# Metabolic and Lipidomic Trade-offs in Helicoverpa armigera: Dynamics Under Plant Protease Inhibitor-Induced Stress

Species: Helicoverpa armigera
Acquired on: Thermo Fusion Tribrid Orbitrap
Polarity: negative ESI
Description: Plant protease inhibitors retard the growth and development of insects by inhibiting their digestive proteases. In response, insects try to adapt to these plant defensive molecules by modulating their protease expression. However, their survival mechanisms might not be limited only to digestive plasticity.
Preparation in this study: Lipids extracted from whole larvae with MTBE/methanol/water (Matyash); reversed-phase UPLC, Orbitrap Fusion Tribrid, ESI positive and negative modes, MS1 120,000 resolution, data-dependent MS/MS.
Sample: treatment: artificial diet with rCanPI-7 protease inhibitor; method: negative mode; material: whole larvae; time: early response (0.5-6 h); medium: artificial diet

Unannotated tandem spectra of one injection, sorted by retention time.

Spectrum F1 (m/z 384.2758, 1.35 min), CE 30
m/z: 91.1115 123.8422 131.9553 146.1600 265.1476
Relative intensity: 85 100 73 68 96

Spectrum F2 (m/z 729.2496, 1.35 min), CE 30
m/z: 152.9955 223.0019 241.0121 277.2169 315.0494 426.8413 516.7513 572.7177 582.3857 593.2740
Relative intensity: 54 15 19 40 19 14 17 13 14 100

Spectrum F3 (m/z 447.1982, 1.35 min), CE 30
m/z: 112.9856 149.0087 174.9562 296.9017 311.2226 379.2092 418.9660
Relative intensity: 76 10 47 10 100 16 10

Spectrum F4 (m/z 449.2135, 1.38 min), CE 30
m/z: 96.9596 112.9854 129.0920 223.0952 297.1532 299.1986 313.2383 317.2094 335.2208 381.2281
Relative intensity: 3 46 8 31 7 5 100 16 38 3

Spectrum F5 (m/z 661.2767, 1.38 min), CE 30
m/z: 78.9589 152.9957 171.0061 241.0123 277.2173 279.2342 315.0473 433.2364 593.2733 661.2777
Relative intensity: 16 100 60 12 22 5 17 13 49 4

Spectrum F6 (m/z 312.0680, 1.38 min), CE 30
m/z: 99.9256 171.1024 172.1059 186.1217 197.1187 198.1215 211.1341 212.1370 276.2050 294.2157
Relative intensity: 100 63 60 14 14 23 25 45 20 85

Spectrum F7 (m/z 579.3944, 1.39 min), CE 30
m/z: 100.9331 148.8145 148.8206 148.8324 148.8388 148.8443 148.8503 174.9556 265.1479 397.1911
Relative intensity: 8 5 6 14 5 5 6 6 100 30

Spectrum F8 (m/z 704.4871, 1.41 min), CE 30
m/z: 313.2383 314.2413 358.0739 390.2397
Relative intensity: 12 4 2 100

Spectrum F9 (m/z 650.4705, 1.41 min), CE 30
m/z: 129.0921 223.0953 224.0991 313.2384 314.2415 317.2112 318.2141 335.2202 336.2237 492.3121
Relative intensity: 17 41 20 100 93 22 26 62 51 9

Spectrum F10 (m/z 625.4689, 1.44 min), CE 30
m/z: 106.0589 118.0321 201.1132 295.2287 311.1689 311.2227 313.2383 409.0997 435.1097 449.1378
Relative intensity: 2 2 4 3 15 31 100 2 3 2

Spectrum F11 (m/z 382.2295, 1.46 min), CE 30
m/z: 201.1128 202.1168 223.0956 224.0985 297.1528 313.2385 314.2418 318.2130 336.2240 352.2498
Relative intensity: 18 17 23 20 7 8 100 16 8 10

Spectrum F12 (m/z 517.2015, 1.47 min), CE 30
m/z: 112.9854 126.9046 223.0946 278.2204 297.1526 313.2385 317.2095 335.2202 339.2334 381.2251
Relative intensity: 60 5 43 10 8 100 16 60 5 15

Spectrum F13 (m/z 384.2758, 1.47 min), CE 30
m/z: 178.8381 195.1127 269.9271 271.7245 329.1285
Relative intensity: 91 100 88 80 87

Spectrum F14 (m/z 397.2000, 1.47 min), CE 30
m/z: 148.8189 148.8287 148.8392 148.8482 148.8587 183.1388 201.1131 277.2174 295.2276 313.2383
Relative intensity: 10 18 14 10 6 6 30 6 9 100

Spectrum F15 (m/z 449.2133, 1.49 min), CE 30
m/z: 112.9855 201.1128 223.0950 251.2012 252.2047 297.1531 299.1995 313.2384 317.2094 335.2205
Relative intensity: 41 5 40 5 14 6 4 100 10 36

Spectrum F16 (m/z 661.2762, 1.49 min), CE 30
m/z: 78.9586 152.9957 171.0063 257.1029 277.2171 279.2323 315.0485 433.2360 462.2739 593.2713
Relative intensity: 14 100 84 6 17 14 8 16 5 36

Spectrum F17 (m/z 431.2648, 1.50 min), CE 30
m/z: 108.0266 151.1973 152.9954 158.9781 218.0842 248.8440 293.2121 306.3650
Relative intensity: 29 29 69 56 31 26 100 31

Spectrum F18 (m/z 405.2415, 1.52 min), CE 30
m/z: 202.9396 244.9403 249.9086 297.1598
Relative intensity: 88 100 87 82

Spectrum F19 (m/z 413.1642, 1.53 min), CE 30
m/z: 99.9253 116.9280 148.8163 148.8245 148.8344 148.8428 148.8527 148.8615 255.0328 367.1579
Relative intensity: 28 42 44 48 100 42 38 27 30 24

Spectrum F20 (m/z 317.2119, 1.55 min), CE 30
m/z: 112.9854 126.9050 130.9154 136.9096 193.1226 228.7482
Relative intensity: 100 5 5 5 6 6

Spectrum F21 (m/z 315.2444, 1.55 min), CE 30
m/z: 99.0814 127.1126 185.1445 201.1125 202.1166 203.1178 279.2244 295.2289 297.2428 313.2389
Relative intensity: 11 11 14 22 78 100 20 13 81 64

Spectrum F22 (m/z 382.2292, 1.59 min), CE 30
m/z: 76.9354 95.8991 202.0492 202.1164 208.1748 223.0950 224.0991 314.2422 318.2147
Relative intensity: 16 19 18 30 21 24 23 100 23

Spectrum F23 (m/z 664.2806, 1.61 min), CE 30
m/z: 152.9957 153.9989 223.0014 241.0120 242.0148 279.2330 280.2365 315.0488 316.0516 596.2924
Relative intensity: 59 5 5 18 4 14 30 18 11 100

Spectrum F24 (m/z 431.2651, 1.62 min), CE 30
m/z: 78.9587 96.9688 122.8931 125.9803 134.0465 152.9956 171.0058 198.0651 253.1011 311.1694
Relative intensity: 5 3 3 3 3 100 5 3 3 5

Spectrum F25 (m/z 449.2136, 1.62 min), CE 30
m/z: 112.9856 140.0638 164.1223 166.9724 223.0953 252.2059 313.2393 335.2204 394.6888 400.0423
Relative intensity: 32 24 27 25 48 99 100 35 26 26

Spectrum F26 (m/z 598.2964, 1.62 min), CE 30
m/z: 152.9957 153.9993 154.9999 241.0121 279.2324 280.2363 281.2394 282.2431 317.0542 598.2969
Relative intensity: 97 19 44 21 32 76 35 25 26 100

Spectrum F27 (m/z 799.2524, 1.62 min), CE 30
m/z: 148.8122 148.8181 148.8239 148.8295 148.8369 148.8479 152.9958 241.0120 315.0482 595.2891
Relative intensity: 11 12 17 30 28 16 34 11 17 100

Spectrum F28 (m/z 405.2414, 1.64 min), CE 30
m/z: 75.2481 107.4301 116.4102 149.6069 157.7127 173.4878 180.5648 181.6181 225.3308
Relative intensity: 17 17 14 13 18 100 16 17 17

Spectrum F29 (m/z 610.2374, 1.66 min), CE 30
m/z: 152.9957 192.9879 205.9835 262.0096 277.2172 280.0199 415.2238 455.2173 474.2627 542.2501
Relative intensity: 41 3 3 9 100 8 2 11 21 51

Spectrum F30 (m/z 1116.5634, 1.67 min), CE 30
m/z: 152.9956 198.1717 241.0116 279.2326 315.0489 433.2359 521.7589 595.2890
Relative intensity: 57 4 14 27 19 7 4 100

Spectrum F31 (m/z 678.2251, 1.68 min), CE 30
m/z: 102.0731 112.9851 152.9955 277.2170 408.7453 448.1422 474.2627 542.2505 544.8884 610.2391
Relative intensity: 7 6 22 100 10 6 38 90 7 14

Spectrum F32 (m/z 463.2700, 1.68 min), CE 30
m/z: 127.0512 148.8137 148.8202 148.8268 148.8343 148.8412 148.8477 151.0399 311.1696 425.3023
Relative intensity: 5 5 8 6 16 8 6 100 6 17

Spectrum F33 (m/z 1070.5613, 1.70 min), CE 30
m/z: 152.9956 161.9454 223.0011 241.0114 279.2330 315.0490 322.2323 498.0835 557.8129 595.2886
Relative intensity: 36 3 4 10 22 18 2 3 2 100

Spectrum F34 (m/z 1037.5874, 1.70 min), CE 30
m/z: 78.9586 134.8211 152.9957 171.0064 244.0448 251.8053 331.6917 433.2359 520.2678 823.6049
Relative intensity: 3 2 100 5 2 2 2 56 15 2

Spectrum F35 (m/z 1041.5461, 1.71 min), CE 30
m/z: 85.8762 152.9957 171.0059 277.2177 406.6828 433.2362 462.8290 492.6012 520.2672 763.2466
Relative intensity: 4 100 6 5 5 63 4 4 18 4

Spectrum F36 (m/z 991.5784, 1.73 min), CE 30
m/z: 214.0484 277.2172 474.2628
Relative intensity: 4 100 14

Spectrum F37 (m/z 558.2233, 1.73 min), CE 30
m/z: 152.9955 220.1234 241.1122 251.2914 277.2173 405.0493 428.2862 435.2433 474.2624 558.2275
Relative intensity: 34 3 2 3 100 3 3 3 4 5

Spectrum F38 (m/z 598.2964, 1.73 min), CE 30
m/z: 152.9957 153.9989 154.9997 243.0163 279.2327 280.2364 281.2393 282.2411 317.0534 598.2969
Relative intensity: 77 17 24 17 19 54 23 20 18 100

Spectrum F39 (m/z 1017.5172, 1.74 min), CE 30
m/z: 152.9956 262.0101 277.2176 280.0212 433.2357 455.2193 520.2676 542.2490 588.0858 754.9487
Relative intensity: 100 8 9 6 43 14 9 33 5 5

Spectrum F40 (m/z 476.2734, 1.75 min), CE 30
m/z: 78.9588 152.9957 171.0062 214.0485 277.2173 278.2207 279.2235 402.2415 476.2781
Relative intensity: 5 25 23 2 36 37 67 10 100

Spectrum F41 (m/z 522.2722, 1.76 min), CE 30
m/z: 78.9588 152.9957 153.9990 154.9999 171.0063 433.2366 434.2402 435.2417
Relative intensity: 3 100 22 31 5 2 4 18

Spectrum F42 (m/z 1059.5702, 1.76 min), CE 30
m/z: 129.0731 152.9957 277.2172 400.4284 407.1722 442.8095 474.2624 508.1516 542.2503 674.0574
Relative intensity: 10 35 100 8 11 9 43 9 59 9

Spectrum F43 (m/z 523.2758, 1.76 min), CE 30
m/z: 78.9588 109.1423 152.9956 153.9992 154.9998 156.0035 171.0062 173.0104 435.2415 436.2439
Relative intensity: 5 4 100 32 58 8 6 6 5 23

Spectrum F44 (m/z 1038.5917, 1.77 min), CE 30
m/z: 105.0258 152.9956 258.8413 273.8159 307.3177 408.9343 433.2360 434.2383 521.2732 574.3034
Relative intensity: 6 100 6 6 6 7 41 25 8 6

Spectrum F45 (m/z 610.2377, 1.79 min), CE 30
m/z: 152.9957 205.9838 214.0482 262.0103 277.2172 280.0198 455.2183 474.2624 542.2500
Relative intensity: 35 2 4 10 100 7 10 27 46

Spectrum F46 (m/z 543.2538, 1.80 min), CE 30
m/z: 152.9957 153.9989 214.0487 262.0097 277.2175 278.2206 280.0202 456.2228 475.2645 543.2534
Relative intensity: 32 6 3 4 40 100 4 4 10 11

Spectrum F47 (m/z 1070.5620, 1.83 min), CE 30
m/z: 110.9492 152.9954 153.8504 241.0116 277.2176 279.2329 315.0484 422.2375 506.9131 595.2885
Relative intensity: 6 26 7 16 7 25 26 7 6 100

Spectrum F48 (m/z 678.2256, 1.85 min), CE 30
m/z: 112.9852 152.9955 196.0373 262.0104 277.2174 280.0213 455.2190 474.2624 542.2504 610.2359
Relative intensity: 9 20 6 8 99 6 14 51 100 9

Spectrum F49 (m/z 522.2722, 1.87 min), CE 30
m/z: 78.9589 152.9957 153.9990 154.9999 171.0063 433.2361 434.2388 435.2418
Relative intensity: 6 100 25 32 6 2 5 21

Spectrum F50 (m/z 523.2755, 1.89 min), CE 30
m/z: 152.9957 153.9987 154.9998 268.8627 345.8940 434.2376 435.2404 436.2450 439.1076 481.0752
Relative intensity: 100 28 82 6 7 9 9 24 7 6

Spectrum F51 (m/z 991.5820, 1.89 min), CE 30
m/z: 148.8146 148.8244 148.8343 148.8448 148.8538 184.2171 277.2171 285.9635 306.3411 474.2623
Relative intensity: 14 20 35 21 12 8 100 8 8 10

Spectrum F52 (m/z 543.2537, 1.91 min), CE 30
m/z: 152.9956 153.9987 197.0417 262.0103 277.2171 278.2206 279.2317 280.0201 475.2637 543.2530
Relative intensity: 39 8 4 5 39 100 3 7 12 12

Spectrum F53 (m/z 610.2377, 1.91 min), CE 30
m/z: 152.9957 196.0380 205.9835 262.0098 277.2173 280.0204 455.2179 474.2624 474.2981 542.2501
Relative intensity: 48 3 4 12 100 9 17 46 3 63

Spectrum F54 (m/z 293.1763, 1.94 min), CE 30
m/z: 96.9600 192.1154 220.1468 221.1547 236.1054 293.1792
Relative intensity: 56 3 21 49 33 100

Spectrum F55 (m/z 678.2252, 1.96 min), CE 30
m/z: 112.9854 129.0272 152.9953 196.0374 262.0099 277.2172 455.2168 474.2624 542.2498 610.2364
Relative intensity: 7 6 22 7 9 86 12 46 100 11

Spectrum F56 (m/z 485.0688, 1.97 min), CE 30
m/z: 230.9777 240.9988 248.9884 289.0002 307.0103 309.0063 327.0173 347.0219 367.0278 387.0335
Relative intensity: 66 45 100 69 66 49 50 29 79 73

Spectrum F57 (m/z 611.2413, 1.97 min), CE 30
m/z: 152.9955 195.0375 262.0097 277.2173 278.2207 315.2542 456.2225 473.7584 475.2658 543.2555
Relative intensity: 73 16 16 54 100 32 25 19 74 100

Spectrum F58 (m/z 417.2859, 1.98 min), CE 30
m/z: 90.9172 148.8186 148.8299 202.0629 350.8036
Relative intensity: 22 38 100 21 24

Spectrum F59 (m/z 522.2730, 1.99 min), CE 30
m/z: 78.9588 152.9956 153.9989 155.0000 171.0061 434.2405 435.2416
Relative intensity: 8 100 24 30 6 5 25

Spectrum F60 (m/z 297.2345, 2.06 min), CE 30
m/z: 85.9789 101.0177 172.1052 196.1428 197.1449 240.2946 279.2230 297.2345
Relative intensity: 9 9 15 13 22 9 100 87
